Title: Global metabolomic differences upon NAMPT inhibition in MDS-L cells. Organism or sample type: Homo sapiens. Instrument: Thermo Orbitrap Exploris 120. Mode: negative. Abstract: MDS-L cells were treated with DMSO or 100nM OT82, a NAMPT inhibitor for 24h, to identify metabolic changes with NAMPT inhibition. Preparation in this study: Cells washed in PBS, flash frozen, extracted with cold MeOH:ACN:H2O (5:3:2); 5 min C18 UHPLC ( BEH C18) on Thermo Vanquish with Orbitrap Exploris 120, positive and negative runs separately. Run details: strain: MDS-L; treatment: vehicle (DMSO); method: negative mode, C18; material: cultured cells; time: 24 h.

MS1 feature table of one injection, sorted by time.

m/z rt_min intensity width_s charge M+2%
201.906 3.34 2.7e5 40 - -
119.933 3.34 8.3e4 5 - -
116.963 3.34 4.3e4 9 - -
116.905 3.34 4.1e4 5 - -
116.952 3.34 4.0e4 9 - -
116.904 3.34 3.9e4 6 - -
163.912 3.34 3.7e4 12 - -
116.951 3.34 3.6e4 8 - -
115.950 3.34 3.5e4 15 - -
169.087 3.34 3.5e4 4 - -
221.067 3.34 3.3e4 5 - -
599.544 3.34 8.1e4 3 1 -
130.957 3.34 4.3e4 5 - -
237.099 3.34 3.3e4 11 - -
227.129 3.34 3.3e4 6 - -
347.094 3.34 3.2e4 4 - -
132.923 3.34 2.8e4 2 - -
97.931 3.34 2.8e4 6 - -
303.109 3.35 3.4e4 10 - -
162.866 3.35 3.4e4 3 - -
836.539 3.35 3.0e4 2 - -
417.211 3.35 2.8e4 6 - -
141.924 3.35 4.2e4 20 - -
83.050 3.35 4.1e4 2 - -
137.987 3.35 4.0e4 6 - -
590.339 3.35 3.3e4 3 - -
173.118 3.35 2.9e4 2 - -
302.073 3.35 2.9e4 3 - -
411.094 3.36 3.3e4 7 - -
679.317 3.36 5.2e4 1 - -
531.065 3.36 4.9e4 2 - -
171.832 3.36 3.7e4 2 - -
211.988 3.36 3.3e4 2 - -
397.254 3.36 2.8e4 5 - -
453.271 3.37 3.1e4 2 - -
366.222 3.37 5.1e4 3 - -
116.963 3.37 4.0e4 13 - -
288.778 3.37 3.6e4 5 - -
297.244 3.37 2.9e4 3 - -
116.952 3.37 4.3e4 3 - -
116.896 3.37 3.3e4 3 - -
99.926 3.38 3.6e5 4 - -
96.009 3.38 4.8e4 1 - -
113.061 3.38 4.8e4 5 - -
98.025 3.38 3.4e4 5 - -
612.385 3.38 3.2e4 8 - -
271.082 3.38 3.0e4 5 - -
202.970 3.38 2.9e4 5 - -
257.140 3.38 4.2e4 11 - -
671.299 3.39 3.9e4 1 - -
289.093 3.39 2.7e4 2 - -
295.264 3.39 1.6e5 3 1 -
116.972 3.39 1.2e5 7 - -
219.852 3.40 3.0e4 5 - -
865.572 3.40 3.0e4 5 - -
168.034 3.40 3.9e4 2 - -
71.014 3.40 3.9e4 11 - -
261.098 3.40 3.7e4 5 - -
243.917 3.40 3.2e4 3 - -
138.020 3.41 3.9e4 5 - -
83.050 3.41 3.5e4 2 - -
169.087 3.41 3.0e4 3 - -
339.761 3.41 2.8e4 7 - -
124.002 3.41 6.0e4 7 - -
75.009 3.41 3.7e4 18 - -
351.221 3.41 2.8e4 4 - -
459.327 3.41 2.7e4 3 - -
83.025 3.42 1.9e5 1 - -
331.140 3.42 4.8e4 5 - -
315.145 3.42 3.8e4 25 - -
877.508 3.42 3.0e4 2 - -
200.002 3.42 2.8e4 4 - -
185.046 3.42 5.1e4 14 - -
302.073 3.42 3.3e4 1 - -
571.326 3.42 2.7e4 14 - -
116.905 3.43 6.2e4 2 - -
116.945 3.43 5.1e4 5 - -
171.832 3.43 4.4e4 5 - -
217.108 3.43 4.1e4 21 - -
132.924 3.43 2.8e4 2 - -
99.926 3.43 3.8e5 1 - -
239.060 3.43 3.6e4 8 - -
243.160 3.43 3.0e4 3 - -
115.921 3.44 7.5e4 6 - -
702.597 3.44 4.6e4 14 - -
137.024 3.44 3.9e4 12 - -
227.129 3.44 3.3e4 5 - -
759.509 3.44 4.0e4 3 - -
116.954 3.45 2.7e4 2 - -
248.582 3.46 8.5e4 7 - -
156.912 3.46 3.9e4 8 - -
221.067 3.46 3.6e4 2 - -
202.958 3.46 3.0e4 1 - -
156.991 3.46 5.3e4 4 - -
237.099 3.46 4.3e4 6 - -
99.926 3.46 3.6e5 3 - -
163.040 3.46 5.6e4 6 - -
159.919 3.46 5.6e4 22 - -
122.976 3.46 4.5e4 4 - -
470.261 3.46 3.3e4 9 - -
